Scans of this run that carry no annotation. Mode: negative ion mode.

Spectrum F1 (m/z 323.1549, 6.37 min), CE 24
	323.1567 <100>
	241.2115 <27>
	191.0564 <42>
	110.9636 <30>
	89.0797 <29>
	73.0124 <22>

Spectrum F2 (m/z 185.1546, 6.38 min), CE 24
	185.1544 <100>
	183.1031 <15>
	159.0147 <13>
	115.9198 <17>

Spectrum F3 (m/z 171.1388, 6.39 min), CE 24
	171.1387 <100>
	154.9465 <18>
	130.8783 <8>
	127.1119 <31>
	125.0955 <10>
	92.0761 <20>
	89.0232 <28>
	83.0237 <15>
	54.9680 <7>

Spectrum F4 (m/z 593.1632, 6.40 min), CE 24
	593.1597 <100>
	367.6594 <33>
	352.6717 <34>
	325.1470 <37>
	271.0705 <32>
	160.0736 <32>

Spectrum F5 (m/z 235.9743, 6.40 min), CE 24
	235.9733 <2>
	208.9502 <4>
	207.9521 <4>
	191.9834 <7>
	60.0158 <3>
	59.0125 <100>

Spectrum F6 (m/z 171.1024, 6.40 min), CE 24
	171.1024 <100>
	168.9892 <12>
	154.9461 <10>
	127.1120 <38>
	127.0752 <10>
	89.0233 <20>
	83.0239 <14>
	75.0239 <8>
	61.9870 <11>

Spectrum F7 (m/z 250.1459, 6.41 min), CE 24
	250.1452 <100>
	248.0806 <23>
	245.1897 <10>
	137.8678 <9>
	73.8965 <9>

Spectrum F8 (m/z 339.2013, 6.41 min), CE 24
	339.2008 <100>
	302.1289 <1>
	297.0211 <1>
	262.2234 <1>
	92.0753 <1>

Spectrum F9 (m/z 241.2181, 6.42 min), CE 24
	241.2177 <100>
	225.1526 <4>
	192.0609 <4>
	189.1405 <4>
	114.8532 <4>
	61.9870 <6>
	59.0124 <5>

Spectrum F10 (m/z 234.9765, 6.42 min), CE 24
	234.9771 <3>
	233.1546 <3>
	207.9524 <4>
	197.9685 <2>
	191.9840 <8>
	190.9868 <2>
	59.0126 <100>

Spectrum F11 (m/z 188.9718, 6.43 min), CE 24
	188.9713 <36>
	187.1340 <16>
	160.9760 <100>
	160.0146 <15>
	159.0141 <54>
	156.8942 <18>
	154.1988 <13>
	128.8583 <13>
	118.9656 <15>
	66.9434 <13>
	59.0124 <41>

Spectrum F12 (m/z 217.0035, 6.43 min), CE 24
	217.0029 <54>
	215.1647 <7>
	215.0107 <7>
	174.9920 <50>
	171.8850 <7>
	61.9870 <5>
	59.0125 <100>
	54.9950 <5>

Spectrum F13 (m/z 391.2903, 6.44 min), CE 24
	331.2679 <4>
	237.9155 <3>
	158.1738 <3>
	132.1337 <2>
	63.9843 <3>
	59.0125 <100>

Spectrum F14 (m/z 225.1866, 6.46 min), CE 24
	225.1864 <100>
	165.9857 <12>
	152.8285 <11>
	120.1298 <11>
	101.0234 <9>
	74.9266 <9>
	70.9513 <8>
	64.0505 <10>
	61.9870 <16>

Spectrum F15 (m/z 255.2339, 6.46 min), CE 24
	255.2336 <100>
	253.2181 <2>

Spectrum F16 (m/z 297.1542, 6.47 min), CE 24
	297.1536 <100>
	245.7692 <4>
	234.7801 <3>
	203.8318 <3>

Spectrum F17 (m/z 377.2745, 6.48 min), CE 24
	302.6832 <100>
	111.8984 <83>
	95.0109 <86>
	70.0361 <74>
	62.0527 <69>

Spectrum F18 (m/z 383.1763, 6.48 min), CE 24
	323.1541 <41>
	215.2079 <12>
	208.1984 <11>
	91.9383 <11>
	59.0126 <100>

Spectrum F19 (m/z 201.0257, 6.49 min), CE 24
	201.0257 <28>
	199.1705 <54>
	199.1343 <18>
	157.0357 <7>
	118.0831 <7>
	116.9274 <37>
	79.0148 <6>
	59.0125 <100>
	58.0284 <5>

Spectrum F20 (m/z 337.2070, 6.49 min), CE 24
	337.2090 <100>
	304.2026 <11>
	200.1207 <11>
	124.1271 <11>
	83.0768 <11>

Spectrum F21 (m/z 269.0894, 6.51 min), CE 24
	267.2318 <35>
	254.9611 <22>
	220.9618 <18>
	166.0438 <17>
	142.8353 <18>
	130.9898 <17>
	62.9526 <16>
	59.0125 <100>

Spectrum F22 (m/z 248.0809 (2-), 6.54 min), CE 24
	248.0798 <100>
	227.6325 <18>
	202.4232 <14>
	182.6258 <17>
	90.5361 <13>
	76.9256 <13>
	69.0290 <12>
	59.8176 <15>

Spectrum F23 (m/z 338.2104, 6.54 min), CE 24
	338.2099 <100>
	188.0394 <9>
	112.1181 <7>
	96.9589 <18>

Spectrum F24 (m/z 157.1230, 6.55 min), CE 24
	157.1227 <84>
	144.9307 <3>
	116.9275 <8>
	115.9197 <100>
	113.9252 <20>
	113.0963 <8>
	100.9325 <25>
	99.9244 <4>
	98.9384 <9>
	92.0759 <4>
	59.0125 <13>
	57.9743 <8>

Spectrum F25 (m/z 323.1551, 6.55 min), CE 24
	323.1561 <100>
	247.0292 <27>
	191.0566 <41>
	138.9761 <22>
	127.9773 <27>
	93.0016 <19>
	73.9533 <20>

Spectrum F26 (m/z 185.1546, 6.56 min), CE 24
	185.1540 <100>
	159.0147 <14>
	115.9200 <14>
	112.9850 <10>
	92.0720 <9>
	70.9285 <8>

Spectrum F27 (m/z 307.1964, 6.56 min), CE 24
	307.1960 <100>
	162.1870 <16>
	134.0850 <13>
	96.9588 <16>
	83.1012 <13>
	68.9413 <13>
	61.9871 <21>

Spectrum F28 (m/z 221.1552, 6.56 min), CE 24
	221.1541 <100>
	177.9678 <96>
	174.9544 <37>
	104.0659 <10>
	90.9321 <13>
	89.9244 <19>
	68.9685 <9>
	61.9869 <17>
	59.0124 <48>

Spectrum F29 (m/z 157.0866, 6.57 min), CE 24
	157.0866 <31>
	145.9452 <4>
	116.9273 <6>
	115.9197 <100>
	113.9250 <22>
	113.0960 <9>
	110.0275 <4>
	100.9325 <30>
	98.9380 <10>
	97.0650 <4>
	89.0233 <9>
	85.0647 <4>
	59.0124 <12>
	57.9743 <6>

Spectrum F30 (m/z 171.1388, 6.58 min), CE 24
	171.1385 <100>
	154.9472 <15>
	153.0910 <11>
	144.9983 <8>
	127.1117 <28>
	127.0752 <12>
	92.0735 <10>
	89.0232 <18>
	51.9297 <8>

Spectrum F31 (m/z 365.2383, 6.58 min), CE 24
	365.2377 <100>
	253.2035 <12>
	202.2451 <11>
	59.0125 <10>

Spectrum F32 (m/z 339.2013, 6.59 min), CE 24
	339.2008 <100>
	337.2078 <4>
	183.0120 <1>
	61.9866 <1>

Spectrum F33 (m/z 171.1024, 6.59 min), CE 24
	171.1022 <100>
	168.9880 <11>
	154.9455 <14>
	144.9988 <17>
	127.1117 <34>
	127.0749 <10>
	89.0230 <22>
	83.0236 <13>
	71.0487 <9>
	69.0289 <10>
	60.9540 <8>
	59.0124 <13>

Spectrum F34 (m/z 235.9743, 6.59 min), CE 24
	235.9752 <3>
	207.9506 <4>
	191.9836 <6>
	157.9188 <2>
	92.0725 <2>
	60.0158 <2>
	59.0125 <100>

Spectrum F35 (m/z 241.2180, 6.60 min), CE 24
	241.2175 <100>
	239.2023 <5>
	175.9702 <4>
	68.0327 <3>
	61.9975 <3>
	61.9870 <8>
	59.0124 <5>

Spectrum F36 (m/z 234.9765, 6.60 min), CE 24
	233.1561 <3>
	207.9526 <4>
	191.9832 <5>
	92.0773 <2>
	92.0723 <2>
	59.0125 <100>

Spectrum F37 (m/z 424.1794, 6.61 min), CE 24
	340.2039 <19>
	339.2010 <100>
	286.0321 <10>
	120.8731 <9>
	61.9871 <11>
	51.9576 <8>

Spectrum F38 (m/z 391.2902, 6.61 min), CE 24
	373.8694 <2>
	134.0298 <2>
	92.0739 <2>
	59.0125 <100>

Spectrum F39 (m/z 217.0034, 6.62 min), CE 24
	217.0032 <64>
	215.0096 <16>
	199.8514 <11>
	184.0333 <6>
	175.0286 <9>
	174.9922 <63>
	171.8860 <13>
	116.9274 <9>
	87.0858 <7>
	59.0125 <100>

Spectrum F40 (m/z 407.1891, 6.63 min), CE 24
	363.8541 <14>
	339.2005 <100>
	325.1852 <32>
	250.8306 <12>
	244.7506 <12>
	154.0653 <11>
	146.1128 <13>
	92.0734 <13>

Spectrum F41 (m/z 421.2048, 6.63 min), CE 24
	348.9792 <11>
	340.2046 <23>
	339.2002 <100>
	126.1021 <12>
	108.9345 <9>
	92.0737 <16>

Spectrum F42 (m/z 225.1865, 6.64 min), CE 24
	225.1862 <100>
	157.9698 <5>
	82.0922 <5>
	61.9871 <9>
	61.8981 <5>

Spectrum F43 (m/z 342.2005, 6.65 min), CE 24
	342.2010 <13>
	340.2041 <100>
	59.0124 <5>

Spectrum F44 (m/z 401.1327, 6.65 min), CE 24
	269.0346 <100>
	219.0593 <23>
	109.8375 <25>
	87.7171 <27>
	77.9233 <25>
	63.4573 <23>
	57.7909 <19>
	57.6790 <19>
	53.6546 <19>

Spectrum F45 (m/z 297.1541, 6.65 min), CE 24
	297.1539 <100>
	294.0627 <3>
	226.1937 <2>
	59.0125 <6>

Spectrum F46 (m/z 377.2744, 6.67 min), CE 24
	357.3835 <71>
	311.9675 <67>
	259.9803 <69>
	236.1822 <71>
	142.0852 <65>
	127.1667 <68>
	92.0733 <100>
	55.9770 <55>

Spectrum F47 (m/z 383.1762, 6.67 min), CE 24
	324.1548 <17>
	323.1542 <39>
	247.2278 <12>
	106.0085 <13>
	61.9871 <11>
	59.0125 <100>

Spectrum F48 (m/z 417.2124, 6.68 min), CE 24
	417.2090 <100>
	133.8411 <23>
	104.9247 <20>
	92.0198 <21>

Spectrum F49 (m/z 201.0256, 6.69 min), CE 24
	201.0258 <30>
	199.1700 <88>
	199.1343 <16>
	157.0349 <15>
	128.1135 <8>
	116.9277 <60>
	110.1124 <9>
	99.9246 <14>
	85.9629 <7>
	71.9525 <8>
	69.8835 <7>
	69.0250 <7>
	65.9128 <9>
	61.9869 <16>
	59.0126 <100>

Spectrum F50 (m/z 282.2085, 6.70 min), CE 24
	282.2076 <100>
	151.8097 <34>
	101.0714 <29>
	97.0159 <54>

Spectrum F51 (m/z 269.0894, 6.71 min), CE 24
	267.2347 <22>
	237.8695 <21>
	166.8898 <19>
	116.9412 <17>
	71.0385 <15>
	69.0752 <15>
	59.0149 <17>
	59.0125 <100>
	59.0099 <13>

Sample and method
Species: Homo sapiens
Acquired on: Thermo Q Exactive Orbitrap
Sample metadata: strain: THP1; material: cultured cells; genotype: IFITM3 overexpression; group: THP1 Oe-IFITM3; chromatography: Reversed phase; ACQUITY UPLC HSS T3 (150 x 2.1mm,1.8um)
Data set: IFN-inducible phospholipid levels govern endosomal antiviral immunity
